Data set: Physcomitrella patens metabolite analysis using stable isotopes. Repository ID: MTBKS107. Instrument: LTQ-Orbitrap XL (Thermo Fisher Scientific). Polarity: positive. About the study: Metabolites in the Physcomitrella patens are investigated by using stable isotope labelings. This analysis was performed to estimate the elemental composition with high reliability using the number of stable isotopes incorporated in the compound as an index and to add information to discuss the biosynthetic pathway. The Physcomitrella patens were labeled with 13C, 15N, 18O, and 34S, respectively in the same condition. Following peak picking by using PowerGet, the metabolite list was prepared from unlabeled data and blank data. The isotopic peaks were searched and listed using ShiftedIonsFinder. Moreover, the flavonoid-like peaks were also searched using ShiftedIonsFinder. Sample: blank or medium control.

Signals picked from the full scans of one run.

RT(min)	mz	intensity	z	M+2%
37.25	249.220	5.0e3	-	-
37.25	249.224	4.1e3	-	-
37.25	294.250	3.9e3	-	-
37.25	266.238	3.8e3	-	-
37.25	188.631	3.7e3	-	-
37.25	322.259	3.5e3	-	-
37.25	530.333	3.4e3	-	-
37.25	294.287	3.3e3	-	-
37.29	249.216	4.3e3	-	-
37.29	407.138	3.3e3	-	-
37.29	342.264	3.3e3	-	-
37.33	281.051	1.2e4	-	-
37.33	532.353	5.5e3	-	-
37.38	364.342	1.2e4	-	-
37.38	392.373	7.8e3	-	-
37.38	319.284	3.6e3	-	-
37.38	480.405	3.2e3	-	-
37.42	444.300	1.1e4	-	-
37.42	184.961	4.6e3	-	-
37.42	151.096	4.0e3	-	-
37.42	400.306	3.6e3	-	-
37.42	336.311	3.3e3	-	-
37.50	195.090	6.1e3	-	-
37.50	443.031	4.1e3	-	-
37.50	267.159	3.1e3	-	-
37.55	418.298	8.8e3	-	-
37.55	596.364	3.1e3	-	-
37.59	518.392	1.2e4	-	-
37.59	344.207	3.3e3	-	-
37.63	347.316	5.3e3	-	-
37.63	342.264	4.3e3	-	-
37.63	358.249	3.7e3	-	-
37.63	282.051	3.3e3	-	-
37.63	300.217	3.2e3	-	-
37.68	434.305	4.7e3	-	-
37.68	223.067	3.9e3	-	-
37.72	366.285	8.6e3	-	-
37.72	427.273	7.4e3	-	-
37.72	488.322	5.9e3	-	-
37.72	376.306	3.7e3	-	-
